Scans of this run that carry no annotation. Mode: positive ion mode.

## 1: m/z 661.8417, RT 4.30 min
below 10% at m/z 174.129 / 229.153 / 463.260.
10-30% at m/z 173.126 / 231.118 / 245.113 / 594.315.
above 30% of base peak at m/z 201.121 / 230.111 / 300.191.

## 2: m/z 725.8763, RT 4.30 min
10-30% at m/z 199.145 / 229.155 / 244.123 / 246.116 / 583.319 / 624.362 / 626.318 / 647.310.
above 30% of base peak at m/z 171.146 / 245.112.

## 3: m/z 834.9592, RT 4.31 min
below 10% at m/z 422.172 / 617.289 / 624.874 / 625.374 / 689.394 / 730.378.
10-30% at m/z 229.152 / 292.127 / 421.170.
above 30% of base peak at m/z 834.956.

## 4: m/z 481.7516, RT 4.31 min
10-30% at m/z 199.108 / 217.132 / 268.165 / 298.175 / 471.223.
above 30% of base peak at m/z 120.080 / 223.106 / 227.101 / 245.126 / 326.171.

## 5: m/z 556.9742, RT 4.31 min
below 10% at m/z 169.134 / 183.147 / 230.157 / 293.136.
10-30% at m/z 136.075 / 181.094 / 275.101 / 421.172.
above 30% of base peak at m/z 229.153 / 292.127.

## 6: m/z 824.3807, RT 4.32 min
10-30% at m/z 244.128 / 376.149 / 441.251 / 534.225 / 822.435.
above 30% of base peak at m/z 229.153 / 360.188 / 440.247 / 491.175 / 562.213.

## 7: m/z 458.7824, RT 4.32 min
below 10% at m/z 110.073 / 138.065 / 223.156 / 376.208 / 450.283.
10-30% at m/z 230.159 / 251.147 / 347.182.
above 30% of base peak at m/z 229.153 / 365.192.

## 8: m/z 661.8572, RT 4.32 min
below 10% at m/z 201.122 / 300.186 / 356.145 / 455.256 / 497.316.
10-30% at m/z 230.111 / 246.116 / 496.308 / 583.321.
above 30% of base peak at m/z 245.112.

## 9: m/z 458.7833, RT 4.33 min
below 10% at m/z 223.153 / 230.156 / 325.185 / 348.184.
10-30% at m/z 110.069 / 251.145 / 347.176 / 366.191.
above 30% of base peak at m/z 229.153 / 365.189.

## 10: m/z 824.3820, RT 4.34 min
below 10% at m/z 300.186.
10-30% at m/z 147.072 / 562.211 / 656.326.
above 30% of base peak at m/z 229.154 / 244.128 / 245.129 / 360.193 / 440.243 / 491.179.

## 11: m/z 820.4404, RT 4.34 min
below 10% at m/z 246.133 / 360.184 / 491.168 / 562.200 / 620.351 / 657.327.
10-30% at m/z 229.151 / 245.133 / 656.335.
above 30% of base peak at m/z 244.127.

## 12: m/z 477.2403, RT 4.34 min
below 10% at m/z 246.115.
10-30% at m/z 217.133 / 267.145 / 268.153 / 296.148 / 392.181 / 465.243.
above 30% of base peak at m/z 120.078 / 245.111 / 295.142.

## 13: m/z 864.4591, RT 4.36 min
below 10% at m/z 300.189 / 357.213 / 463.256 / 657.326 / 707.374 / 708.379.
10-30% at m/z 245.131 / 656.323.
above 30% of base peak at m/z 244.127.

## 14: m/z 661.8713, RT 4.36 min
below 10% at m/z 148.057 / 201.121 / 300.188 / 397.239 / 496.317 / 583.321 / 584.328.
10-30% at m/z 231.095 / 246.114.
above 30% of base peak at m/z 245.111.

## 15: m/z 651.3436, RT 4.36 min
below 10% at m/z 173.126 / 337.226 / 366.219 / 399.195 / 463.252.
10-30% at m/z 201.122 / 230.112 / 300.191 / 365.216.
above 30% of base peak at m/z 231.095.

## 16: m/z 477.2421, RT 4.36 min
below 10% at m/z 171.108 / 231.173 / 394.210.
10-30% at m/z 120.078 / 217.126 / 246.121 / 295.147 / 392.191.
above 30% of base peak at m/z 245.111 / 267.145.

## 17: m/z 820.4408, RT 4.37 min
below 10% at m/z 147.078 / 229.160 / 359.211 / 360.191 / 473.305 / 620.349 / 657.319.
10-30% at m/z 245.129 / 656.326.
above 30% of base peak at m/z 244.126.

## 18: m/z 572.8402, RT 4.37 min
below 10% at m/z 136.072 / 147.075 / 201.127 / 217.133 / 229.115 / 413.196.
10-30% at m/z 173.125 / 230.156 / 244.128.
above 30% of base peak at m/z 229.151.

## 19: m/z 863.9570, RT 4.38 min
below 10% at m/z 300.190 / 357.211 / 463.248 / 657.322 / 707.373.
10-30% at m/z 245.131 / 656.321.
above 30% of base peak at m/z 244.126.

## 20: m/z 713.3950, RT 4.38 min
10-30% at m/z 187.105 / 211.141 / 231.169 / 318.200 / 491.261 / 508.310 / 639.334 / 641.373.
above 30% of base peak at m/z 392.192 / 640.364.

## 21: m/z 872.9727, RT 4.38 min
below 10% at m/z 246.132 / 300.189 / 657.330 / 707.374 / 863.946 / 864.460.
10-30% at m/z 245.130 / 463.256 / 656.324.
above 30% of base peak at m/z 244.128.

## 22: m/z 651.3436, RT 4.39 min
below 10% at m/z 201.121 / 229.151 / 232.100 / 365.210 / 463.254 / 595.303.
10-30% at m/z 230.111 / 244.131 / 300.193.
above 30% of base peak at m/z 231.096.

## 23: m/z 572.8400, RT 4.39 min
below 10% at m/z 136.075 / 245.129 / 360.197 / 365.218.
10-30% at m/z 173.128 / 201.120 / 230.158 / 244.129 / 282.105.
above 30% of base peak at m/z 229.153.

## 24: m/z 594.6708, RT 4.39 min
10-30% at m/z 136.072 / 147.070 / 249.157 / 258.108 / 277.156 / 292.128 / 343.169 / 405.216 / 469.259.
above 30% of base peak at m/z 229.154.

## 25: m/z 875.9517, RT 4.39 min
below 10% at m/z 357.212 / 464.255 / 657.330 / 707.374 / 708.376.
10-30% at m/z 245.133 / 300.190 / 463.252 / 656.327.
above 30% of base peak at m/z 244.127.

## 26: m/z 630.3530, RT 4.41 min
below 10% at m/z 150.057 / 171.147 / 183.151 / 199.140 / 215.102 / 227.100 / 249.123.
10-30% at m/z 187.108 / 230.156.
above 30% of base peak at m/z 229.152.

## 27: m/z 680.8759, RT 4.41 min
below 10% at m/z 183.149 / 189.085 / 316.146 / 680.876.
10-30% at m/z 217.078 / 230.155.
above 30% of base peak at m/z 229.153.

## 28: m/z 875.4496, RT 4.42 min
below 10% at m/z 229.148 / 245.130 / 246.136 / 263.137 / 463.242 / 656.317 / 657.325.
10-30% at m/z 245.109 / 300.187.
above 30% of base peak at m/z 244.128.

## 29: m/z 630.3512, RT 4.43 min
below 10% at m/z 215.102.
10-30% at m/z 187.107 / 230.157.
above 30% of base peak at m/z 229.153.

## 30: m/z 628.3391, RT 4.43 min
below 10% at m/z 215.101.
10-30% at m/z 187.106 / 230.157.
above 30% of base peak at m/z 229.153.

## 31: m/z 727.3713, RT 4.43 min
below 10% at m/z 184.148 / 211.141 / 281.138 / 442.195 / 540.242 / 653.308.
10-30% at m/z 229.153 / 280.134 / 539.249.
above 30% of base peak at m/z 279.130.

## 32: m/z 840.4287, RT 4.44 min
10-30% at m/z 159.088 / 323.158 / 328.216 / 351.147.
above 30% of base peak at m/z 229.152 / 322.153 / 350.144 / 513.207 / 514.213 / 612.281.

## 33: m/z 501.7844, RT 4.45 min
10-30% at m/z 136.073 / 155.079 / 217.131 / 245.126 / 286.171 / 399.196.
above 30% of base peak at m/z 185.165 / 213.158 / 229.152 / 383.227.

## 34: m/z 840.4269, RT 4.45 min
10-30% at m/z 136.075 / 159.091 / 328.223 / 351.150.
above 30% of base peak at m/z 229.154 / 322.153 / 350.149 / 513.213 / 514.221 / 612.286.

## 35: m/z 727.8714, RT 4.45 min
below 10% at m/z 159.107 / 187.107 / 211.141 / 214.162 / 230.146 / 442.191 / 539.254.
10-30% at m/z 229.151 / 280.137.
above 30% of base peak at m/z 279.131.

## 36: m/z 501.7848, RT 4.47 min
10-30% at m/z 155.081 / 213.159 / 230.154 / 245.127 / 261.121 / 286.175.
above 30% of base peak at m/z 185.164 / 217.133 / 229.154 / 383.227.

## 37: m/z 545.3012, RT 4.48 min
10-30% at m/z 155.081 / 263.138 / 384.230 / 399.200.
above 30% of base peak at m/z 173.126 / 201.122 / 229.152 / 286.175 / 300.188 / 383.226.

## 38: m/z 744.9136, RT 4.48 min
below 10% at m/z 338.133 / 686.404.
10-30% at m/z 169.134 / 230.154 / 409.207 / 438.204 / 607.307.
above 30% of base peak at m/z 229.153 / 437.200 / 550.288.

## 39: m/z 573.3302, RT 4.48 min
below 10% at m/z 147.080 / 230.112 / 230.159 / 365.215 / 366.176 / 421.208 / 434.207 / 439.285 / 517.202.
above 30% of base peak at m/z 229.152.

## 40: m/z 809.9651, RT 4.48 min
below 10% at m/z 200.138 / 263.140 / 359.207 / 455.247 / 459.248 / 460.263 / 638.324.
10-30% at m/z 229.156.
above 30% of base peak at m/z 360.192 / 361.193.

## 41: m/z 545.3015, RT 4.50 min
10-30% at m/z 217.132 / 245.127 / 286.175 / 384.229 / 399.201.
above 30% of base peak at m/z 173.127 / 201.121 / 229.152 / 300.191 / 383.227.

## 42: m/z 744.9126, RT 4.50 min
below 10% at m/z 169.133 / 338.136 / 438.204 / 551.290.
10-30% at m/z 230.155 / 409.207 / 550.288 / 607.306.
above 30% of base peak at m/z 229.153 / 437.202.

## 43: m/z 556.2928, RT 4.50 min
10-30% at m/z 136.074 / 235.142 / 263.138 / 301.191 / 405.204.
above 30% of base peak at m/z 173.126 / 201.121 / 229.154 / 300.187 / 383.231.

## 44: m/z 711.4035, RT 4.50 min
10-30% at m/z 132.104 / 231.168 / 345.185 / 392.192 / 496.308 / 583.319 / 641.385.
above 30% of base peak at m/z 227.103 / 344.182 / 640.369.

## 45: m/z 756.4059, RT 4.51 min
below 10% at m/z 169.133 / 410.204 / 607.306.
10-30% at m/z 230.156 / 360.191 / 409.207 / 550.283 / 756.401.
above 30% of base peak at m/z 229.153 / 437.203.

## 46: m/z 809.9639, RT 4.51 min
below 10% at m/z 322.144 / 459.253 / 478.756 / 482.264 / 517.307 / 625.386 / 648.306.
10-30% at m/z 229.152 / 361.192.
above 30% of base peak at m/z 360.193.

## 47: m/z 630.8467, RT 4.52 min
below 10% at m/z 215.101.
10-30% at m/z 187.106 / 230.156.
above 30% of base peak at m/z 229.152.

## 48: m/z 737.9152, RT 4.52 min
below 10% at m/z 215.139 / 245.115 / 401.237 / 429.237 / 439.291 / 737.909.
10-30% at m/z 187.142 / 230.153 / 330.164.
above 30% of base peak at m/z 229.152.

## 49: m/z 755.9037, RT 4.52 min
below 10% at m/z 360.194 / 438.200.
10-30% at m/z 230.156 / 361.190 / 409.207 / 437.199 / 550.287 / 607.301 / 755.895.
above 30% of base peak at m/z 229.152.

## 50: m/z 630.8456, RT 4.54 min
10-30% at m/z 187.105 / 215.102 / 230.156.
above 30% of base peak at m/z 229.153.

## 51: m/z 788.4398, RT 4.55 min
below 10% at m/z 283.151 / 439.295 / 502.277 / 779.438.
10-30% at m/z 187.142 / 215.136 / 230.158 / 530.280 / 788.433.
above 30% of base peak at m/z 229.154.

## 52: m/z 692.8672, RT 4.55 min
below 10% at m/z 246.111 / 267.148 / 342.184 / 394.212 / 455.261.
10-30% at m/z 200.138 / 228.134 / 295.141 / 583.316.
above 30% of base peak at m/z 245.112.

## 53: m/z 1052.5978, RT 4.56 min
below 10% at m/z 247.115 / 373.172 / 583.320 / 647.299 / 926.481 / 1043.573.
10-30% at m/z 246.114 / 827.428 / 828.430.
above 30% of base peak at m/z 245.111.

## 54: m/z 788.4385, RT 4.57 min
below 10% at m/z 230.156 / 316.184 / 431.208 / 440.287 / 512.273 / 530.280 / 788.440.
10-30% at m/z 187.143 / 215.138.
above 30% of base peak at m/z 229.153.

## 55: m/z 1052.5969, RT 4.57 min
below 10% at m/z 322.137 / 486.261 / 829.439 / 1043.576.
10-30% at m/z 246.111 / 373.171 / 828.429 / 1044.086.
above 30% of base peak at m/z 245.111 / 827.434.

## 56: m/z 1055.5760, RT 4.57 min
below 10% at m/z 584.324 / 829.452 / 905.463 / 1044.085 / 1055.569.
10-30% at m/z 246.115 / 373.174 / 828.434.
above 30% of base peak at m/z 245.110 / 827.421.

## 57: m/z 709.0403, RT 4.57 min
below 10% at m/z 227.101 / 245.111 / 633.333.
10-30% at m/z 155.116 / 175.105 / 201.139 / 229.152 / 325.185.
above 30% of base peak at m/z 200.139 / 228.136.

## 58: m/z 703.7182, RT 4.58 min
below 10% at m/z 342.179.
10-30% at m/z 246.114 / 296.197 / 306.146 / 455.265 / 583.323 / 584.328.
above 30% of base peak at m/z 200.138 / 228.132 / 245.111.

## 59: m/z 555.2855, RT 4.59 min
10-30% at m/z 121.082 / 224.112 / 245.126 / 247.144 / 326.167 / 471.220.
above 30% of base peak at m/z 120.080 / 219.148 / 223.106 / 227.102.

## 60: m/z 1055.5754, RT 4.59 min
10-30% at m/z 246.112 / 588.300 / 589.302 / 647.301 / 827.431 / 828.424 / 1055.563.
above 30% of base peak at m/z 245.112 / 1052.542 / 1053.551.

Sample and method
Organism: Mus musculus
Mass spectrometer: maXis
Study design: Fecal cultures were incubated with microbially conjugated bile acids (amino acid conjugates of Gly, Ile, Leu, Phe, Tyr) at three concentrations. Blanks, extraction blanks, no-sample wells and unexposed fecal samples serve as controls.
Preparation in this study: Fecal cultures exposed to bile acid conjugates, extracted, and analysed by LC-MS/MS on a Bruker maXis qTOF.
Sample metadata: dose: 5 uM; material: fecal culture; method: LC-MS maXis; treatment: Gly-conjugated bile acid
Study: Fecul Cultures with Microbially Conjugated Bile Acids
